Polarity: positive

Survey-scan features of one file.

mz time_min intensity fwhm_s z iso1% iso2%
549.512 16.80 2.7e1 6 - - -
573.500 16.80 2.0e1 4 - - -
355.282 16.80 1.7e1 3 - - -
557.102 16.80 1.1e1 3 - - -
171.147 16.80 1.0e1 6 - - -
660.625 16.81 5.3e1 7 - - -
627.561 16.81 3.3e1 6 - - -
215.121 16.81 3.0e1 5 - - -
532.494 16.81 2.9e1 2 - - -
547.499 16.81 2.3e1 3 - - -
669.609 16.81 1.7e1 8 - - -
499.498 16.81 1.2e1 3 - - -
315.174 16.81 9.1e0 5 - - -
427.290 16.82 4.6e1 6 - - -
595.603 16.82 4.5e1 4 - - -
638.659 16.82 4.3e1 4 - - -
579.555 16.82 3.9e1 12 - - -
614.562 16.82 3.3e1 8 - - -
542.561 16.82 2.9e1 9 - - -
545.475 16.82 2.0e1 11 - - -
124.084 16.82 1.4e1 8 - - -
752.690 16.82 1.2e1 5 - - -
158.965 16.83 4.0e1 16 - - -
441.298 16.83 3.6e1 9 - - -
565.550 16.83 3.2e1 5 - - -
700.674 16.83 2.7e1 6 - - -
217.104 16.83 2.1e1 17 - - -
673.650 16.83 1.9e1 7 - - -
538.531 16.84 5.2e1 7 - - -
694.684 16.84 4.2e1 5 - - -
589.540 16.84 3.7e1 9 - - -
623.626 16.84 3.1e1 7 - - -
182.192 16.84 2.7e1 6 - - -
529.410 16.84 2.4e1 5 - - -
544.479 16.84 2.3e1 5 - - -
603.412 16.84 9.1e0 4 - - -
621.607 16.84 4.6e1 6 - - -
553.536 16.84 3.7e1 4 - - -
617.582 16.84 3.3e1 5 - - -
712.676 16.84 2.6e1 8 - - -
102.090 16.84 2.0e1 7 - - -
736.695 16.84 1.6e1 6 - - -
545.488 16.84 1.4e1 5 - - -
658.625 16.85 4.8e1 13 1 56 -
587.517 16.85 2.8e1 3 - - -
547.492 16.85 2.6e1 6 - - -
584.606 16.85 1.9e1 5 - - -
471.327 16.85 1.8e1 4 - - -
186.147 16.85 1.5e1 3 - - -
383.282 16.85 1.3e1 7 - - -
666.688 16.86 4.1e1 6 - - -
536.512 16.86 3.8e1 3 - - -
696.651 16.86 3.0e1 4 - - -
597.612 16.86 2.8e1 8 - - -
583.603 16.86 2.5e1 8 - - -
525.510 16.86 2.1e1 3 - - -
554.554 16.87 5.1e1 6 - - -
616.570 16.87 5.1e1 23 - - -
661.641 16.87 2.7e1 14 - - -
732.713 16.87 2.3e1 7 - - -
585.506 16.87 2.2e1 5 - - -
685.638 16.87 2.1e1 4 - - -
521.477 16.87 1.5e1 4 - - -
359.242 16.87 1.4e1 4 - - -
492.450 16.87 1.3e1 5 - - -
676.657 16.88 4.9e1 10 - - -
638.637 16.88 4.8e1 4 - - -
581.573 16.88 4.5e1 10 - - -
567.557 16.88 4.1e1 5 - - -
628.570 16.88 3.9e1 16 - - -
560.511 16.88 3.2e1 10 - - -
561.508 16.88 2.7e1 3 - - -
539.520 16.88 2.5e1 9 - - -
498.499 16.88 2.2e1 5 - - -
679.701 16.88 2.2e1 3 - - -
485.350 16.88 1.5e1 8 - - -
721.742 16.88 1.4e1 5 - - -
605.893 16.88 1.3e1 5 - - -
185.110 16.88 9.1e0 3 - - -
577.540 16.89 3.4e1 6 - - -
716.698 16.89 3.2e1 9 - - -
512.512 16.89 3.0e1 4 - - -
569.578 16.89 3.0e1 15 - - -
686.660 16.89 2.7e1 4 - - -
355.277 16.89 1.7e1 6 - - -
509.473 16.89 1.5e1 4 - - -
326.872 16.89 1.5e1 3 - - -
136.021 16.89 1.2e1 9 - - -
576.547 16.90 5.3e1 7 - - -
690.671 16.90 5.1e1 10 - - -
414.262 16.90 4.6e1 4 - - -
538.526 16.90 4.5e1 6 - - -
674.660 16.90 4.1e1 2 - - -
583.595 16.90 3.6e1 13 - - -
553.548 16.90 3.6e1 6 - - -
640.581 16.90 3.5e1 5 - - -
546.503 16.90 2.8e1 5 - - -
657.611 16.90 2.7e1 9 - - -
146.983 16.90 2.5e1 6 - - -
401.933 16.90 2.2e1 12 - - -
186.151 16.90 1.6e1 4 - - -
575.404 16.90 1.5e1 6 - - -
495.469 16.90 1.1e1 7 - - -
554.562 16.90 4.6e1 5 - - -
631.579 16.90 3.9e1 9 - - -
684.641 16.90 3.5e1 9 - - -
182.189 16.90 3.0e1 13 - - -
645.612 16.90 2.7e1 6 - - -
625.655 16.90 2.6e1 6 - - -
653.679 16.90 2.3e1 3 - - -
671.623 16.90 2.2e1 7 - - -
726.683 16.90 1.8e1 7 - - -
688.653 16.91 4.4e1 9 - - -
546.493 16.91 3.2e1 12 - - -
730.709 16.91 2.7e1 8 - - -
484.485 16.91 1.8e1 4 - - -
515.342 16.91 1.7e1 5 - - -
504.450 16.91 1.4e1 4 - - -
548.518 16.92 4.3e1 5 - - -
229.140 16.92 3.8e1 12 - - -
572.511 16.92 3.1e1 13 - - -
615.552 16.92 2.4e1 7 - - -
673.636 16.92 2.2e1 5 - - -
217.108 16.92 1.7e1 6 - - -
507.475 16.92 1.3e1 3 - - -
149.929 16.92 1.2e1 3 - - -
621.603 16.93 5.0e1 5 - - -
522.497 16.93 3.5e1 16 - - -
570.592 16.93 3.3e1 7 - - -
575.512 16.93 3.2e1 6 - - -
613.543 16.93 3.1e1 4 - - -
714.692 16.93 2.7e1 6 - - -
542.556 16.93 2.5e1 9 - - -
112.092 16.93 1.3e1 4 - - -
662.646 16.94 5.3e1 7 - - -
565.541 16.94 3.9e1 18 - - -
430.918 16.94 3.3e1 3 - - -
670.623 16.94 3.3e1 9 - - -
643.590 16.94 2.0e1 4 - - -
149.023 16.94 1.2e1 4 - - -
569.847 16.94 1.1e1 4 - - -
673.885 16.94 1.0e1 6 - - -
621.432 16.95 3.3e1 4 - - -
629.568 16.95 2.7e1 13 - - -
584.601 16.95 2.7e1 3 - - -
611.511 16.95 2.3e1 3 - - -
613.520 16.95 2.2e1 7 - - -
528.527 16.95 2.0e1 4 - - -
514.534 16.95 1.4e1 6 - - -
704.696 16.95 4.0e1 7 - - -
649.638 16.95 3.6e1 7 - - -
700.665 16.95 3.5e1 5 - - -
716.685 16.95 3.4e1 6 - - -
579.569 16.95 3.3e1 5 - - -
706.706 16.95 2.6e1 6 - - -
626.666 16.95 2.0e1 6 - - -
715.689 16.95 2.0e1 7 - - -
494.454 16.95 1.8e1 3 - - -
544.469 16.95 1.8e1 6 - - -
555.568 16.95 1.7e1 5 - - -
642.586 16.96 3.1e1 4 - - -
611.621 16.96 2.3e1 6 - - -
587.527 16.96 2.3e1 4 - - -
557.472 16.96 1.7e1 7 - - -
609.607 16.97 4.5e1 5 - - -
619.581 16.97 4.0e1 6 - - -
707.167 16.97 2.7e1 3 1 56 -
602.550 16.98 4.9e1 3 - - -
510.503 16.98 2.6e1 3 - - -
657.599 16.98 2.5e1 12 - - -
304.966 16.98 2.4e1 4 - - -
392.297 16.98 2.3e1 4 - - -
622.411 16.98 1.3e1 3 - - -
406.321 16.99 5.0e1 4 - - -
631.598 16.99 3.0e1 6 - - -
146.979 16.99 2.8e1 9 - - -
599.527 16.99 2.6e1 7 - - -
508.486 16.99 2.6e1 4 - - -
506.460 16.99 1.9e1 7 - - -
236.975 16.99 1.6e1 5 - - -
593.400 17.00 2.8e1 3 - - -
284.183 17.00 2.7e1 2 - - -
760.739 17.00 1.5e1 6 - - -
517.433 17.00 1.1e1 5 - - -
532.489 17.01 1.8e1 3 - - -
779.497 17.01 1.7e1 4 - - -
149.027 17.01 1.7e1 6 - - -
537.912 17.01 1.4e1 3 - - -
531.394 17.01 2.1e1 4 - - -
585.495 17.01 2.0e1 8 - - -
197.973 17.01 1.6e1 6 - - -
553.544 17.02 2.9e1 4 - - -
572.522 17.02 2.6e1 5 - - -
469.923 17.02 2.4e1 6 - - -
355.274 17.02 2.0e1 4 - - -
112.085 17.02 1.1e1 8 - - -
674.645 17.03 5.2e1 4 - - -
649.650 17.03 3.5e1 3 - - -
714.693 17.03 2.5e1 3 - - -
494.467 17.03 2.2e1 5 - - -
515.361 17.03 1.8e1 5 - - -
359.232 17.03 1.5e1 4 - - -
531.470 17.03 1.2e1 5 - - -
647.636 17.04 3.8e1 4 - - -
691.680 17.04 3.7e1 5 - - -
557.463 17.04 1.8e1 3 - - -
326.874 17.04 1.6e1 5 - - -
497.482 17.04 1.4e1 5 - - -
527.418 17.04 1.0e1 3 - - -
581.586 17.05 4.8e1 5 - - -
589.542 17.05 4.6e1 11 - - -
615.546 17.05 3.5e1 5 - - -
561.513 17.05 3.3e1 10 - - -
427.295 17.05 2.9e1 7 - - -
414.270 17.05 2.0e1 4 - - -
609.614 17.06 4.4e1 4 - - -
551.536 17.06 3.2e1 6 - - -
625.651 17.06 3.0e1 9 - - -
679.687 17.06 2.6e1 4 - - -
587.515 17.06 2.3e1 4 - - -
544.477 17.06 2.3e1 5 - - -
484.479 17.06 1.7e1 6 - - -
186.152 17.06 1.4e1 4 - - -
629.575 17.06 3.7e1 4 - - -
671.623 17.06 3.0e1 7 - - -
627.554 17.06 3.0e1 14 - - -
517.445 17.06 1.6e1 4 - - -
555.456 17.06 1.6e1 3 - - -
585.611 17.06 1.4e1 5 - - -
478.436 17.06 1.3e1 9 - - -
554.558 17.07 5.4e1 9 - - -
666.679 17.07 5.2e1 10 - - -
595.595 17.07 5.1e1 6 - - -
555.566 17.07 4.2e1 4 - - -
626.548 17.07 3.1e1 5 - - -
698.645 17.07 2.7e1 9 - - -
703.676 17.07 2.5e1 5 - - -
573.519 17.07 2.4e1 3 - - -
533.474 17.07 2.2e1 9 - - -
611.501 17.07 2.2e1 5 - - -
511.500 17.07 1.9e1 5 - - -
506.461 17.07 1.9e1 3 - - -
355.284 17.07 1.8e1 10 - - -
859.617 17.08 4.7e1 5 - - -
637.644 17.08 4.5e1 13 - - -
577.546 17.08 4.1e1 12 - - -
520.482 17.08 3.3e1 17 - - -
368.383 17.08 2.8e1 4 - - -
530.463 17.08 1.9e1 11 - - -
508.922 17.08 1.8e1 6 - - -
465.413 17.08 1.4e1 7 - - -
841.782 17.08 1.4e1 3 - - -
397.286 17.08 1.2e1 4 - - -
588.541 17.09 5.1e1 17 - - -
591.557 17.09 5.0e1 28 - - -
273.167 17.09 4.5e1 8 - - -
603.559 17.09 4.2e1 14 - - -
558.491 17.09 3.0e1 6 - - -
621.610 17.10 5.4e1 22 - - -
524.515 17.10 5.4e1 12 - - -
688.654 17.10 5.4e1 7 - - -
574.531 17.10 4.7e1 7 - - -
546.502 17.10 4.3e1 8 - - -
469.922 17.10 3.1e1 7 - - -
401.937 17.10 3.1e1 5 - - -
627.544 17.10 2.8e1 8 - - -
1103.742 17.10 2.4e1 6 1 83 -
572.514 17.11 3.7e1 6 - - -
657.604 17.11 3.0e1 6 - - -
732.742 17.11 2.8e1 3 - - -
547.491 17.11 2.6e1 3 - - -
585.507 17.11 2.3e1 3 - - -
102.093 17.11 2.1e1 7 - - -
712.221 17.11 9.4e0 3 - - -
623.625 17.12 5.2e1 5 - - -
583.585 17.12 4.7e1 3 - - -
537.509 17.12 4.6e1 7 - - -
716.694 17.12 4.2e1 3 - - -
859.604 17.12 3.9e1 10 - - -
217.109 17.12 1.8e1 9 - - -
633.598 17.12 4.5e1 6 - - -
563.525 17.12 4.2e1 6 - - -
742.497 17.12 4.1e1 6 1 62 -
496.483 17.12 3.8e1 22 - - -
584.608 17.12 3.1e1 7 - - -
599.521 17.12 2.8e1 9 - - -
687.198 17.12 2.4e1 6 - - -
740.698 17.12 2.2e1 3 - - -
112.087 17.12 1.3e1 7 - - -
304.300 17.12 1.3e1 8 - - -
215.121 17.13 3.6e1 6 - - -
469.928 17.13 3.4e1 8 - - -
523.498 17.13 3.0e1 5 - - -
525.523 17.13 2.9e1 10 - - -
573.511 17.13 2.8e1 2 - - -
521.469 17.13 2.7e1 4 - - -
509.474 17.13 2.2e1 5 - - -
391.278 17.13 1.8e1 4 - - -
695.724 17.13 1.8e1 7 - - -
585.602 17.13 1.2e1 5 - - -
684.200 17.14 4.9e1 7 - - -
512.510 17.14 3.9e1 2 - - -
546.492 17.14 3.6e1 7 - - -
696.644 17.14 3.2e1 4 1 60 -
612.545 17.14 3.1e1 5 - - -
541.547 17.14 3.0e1 6 - - -
682.614 17.14 2.8e1 4 - - -
484.485 17.14 2.5e1 6 - - -
480.444 17.14 1.9e1 4 - - -
102.088 17.14 1.7e1 6 - - -
699.223 17.14 1.7e1 5 - - -
136.021 17.14 1.3e1 6 - - -
615.559 17.15 4.9e1 7 - - -
670.618 17.15 4.4e1 6 - - -
551.524 17.15 4.3e1 5 - - -
645.601 17.15 4.2e1 7 - - -
575.522 17.15 3.9e1 11 - - -
712.665 17.15 3.1e1 5 - - -
535.496 17.15 2.9e1 5 - - -
717.704 17.15 2.1e1 5 - - -
478.428 17.15 2.0e1 10 1 50 -
690.154 17.15 2.0e1 5 - - -
507.445 17.15 1.7e1 4 - - -
103.956 17.15 1.6e1 10 - - -
490.437 17.15 1.5e1 6 - - -
589.535 17.16 4.0e1 3 - - -
215.125 17.16 3.5e1 15 - - -
598.616 17.16 3.2e1 4 - - -
698.223 17.16 2.3e1 7 - - -
574.522 17.17 5.4e1 13 - - -
628.578 17.17 4.7e1 11 - - -
734.739 17.17 4.2e1 4 - - -
683.631 17.17 2.9e1 5 - - -
521.481 17.17 2.3e1 5 - - -
700.197 17.17 1.7e1 4 - - -
186.151 17.17 1.7e1 4 - - -
500.523 17.17 1.4e1 4 - - -
704.683 17.17 5.2e1 8 - - -
420.315 17.17 5.1e1 6 - - -
537.518 17.17 3.8e1 11 - - -
547.501 17.17 3.5e1 4 - - -
687.657 17.17 2.8e1 5 - - -
528.549 17.17 2.3e1 6 - - -
414.270 17.17 1.8e1 5 - - -
617.564 17.18 4.9e1 7 - - -
718.716 17.18 4.5e1 3 - - -
182.192 17.18 3.2e1 4 - - -
525.513 17.18 3.1e1 5 - - -
860.609 17.18 3.0e1 7 - - -
427.301 17.18 2.8e1 9 - - -
492.442 17.18 2.5e1 3 - - -
731.726 17.18 2.5e1 14 - - -
514.525 17.18 2.5e1 4 - - -
559.495 17.18 2.4e1 4 - - -
621.603 17.19 4.9e1 3 - - -
561.502 17.19 3.8e1 2 - - -
570.589 17.19 3.5e1 14 - - -
102.128 17.19 3.3e1 18 - - -
326.874 17.19 2.8e1 8 - - -
527.530 17.19 2.2e1 7 - - -
470.465 17.19 1.3e1 3 - - -
600.544 17.20 5.1e1 7 - - -
661.640 17.20 4.2e1 11 - - -
506.469 17.20 2.9e1 5 - - -
626.557 17.20 2.8e1 4 - - -
760.763 17.20 2.0e1 3 - - -
627.661 17.20 1.5e1 5 - - -
565.547 17.21 5.1e1 11 - - -
422.335 17.21 4.3e1 3 - - -
512.524 17.21 3.5e1 4 - - -
655.596 17.21 2.6e1 5 - - -
746.756 17.21 2.5e1 3 - - -
545.481 17.21 2.3e1 5 - - -
766.718 17.21 2.0e1 8 - - -
391.284 17.21 1.7e1 7 - - -
365.884 17.21 1.6e1 8 - - -
257.137 17.21 1.5e1 6 - - -
495.468 17.21 1.4e1 3 - - -
644.908 17.21 1.3e1 3 - - -
443.329 17.22 5.1e1 10 - - -
642.598 17.22 4.9e1 10 - - -
742.699 17.22 3.2e1 3 - - -
573.500 17.22 3.0e1 7 - - -
687.664 17.22 2.7e1 5 - - -
509.476 17.22 1.7e1 5 - - -
588.536 17.23 5.4e1 5 - - -
686.653 17.23 5.3e1 6 - - -
700.671 17.23 3.4e1 5 - - -
696.640 17.23 3.3e1 5 - - -
699.670 17.23 2.3e1 4 - - -
537.901 17.23 2.3e1 5 - - -
511.493 17.23 2.1e1 5 - - -
756.743 17.23 2.0e1 8 - - -
834.719 17.23 1.7e1 4 - - -
541.440 17.23 1.4e1 6 - - -
124.088 17.23 1.0e1 6 - - -
534.496 17.23 4.2e1 8 - - -
401.931 17.23 3.4e1 7 - - -
573.510 17.23 3.3e1 7 - - -
555.454 17.23 2.0e1 5 - - -
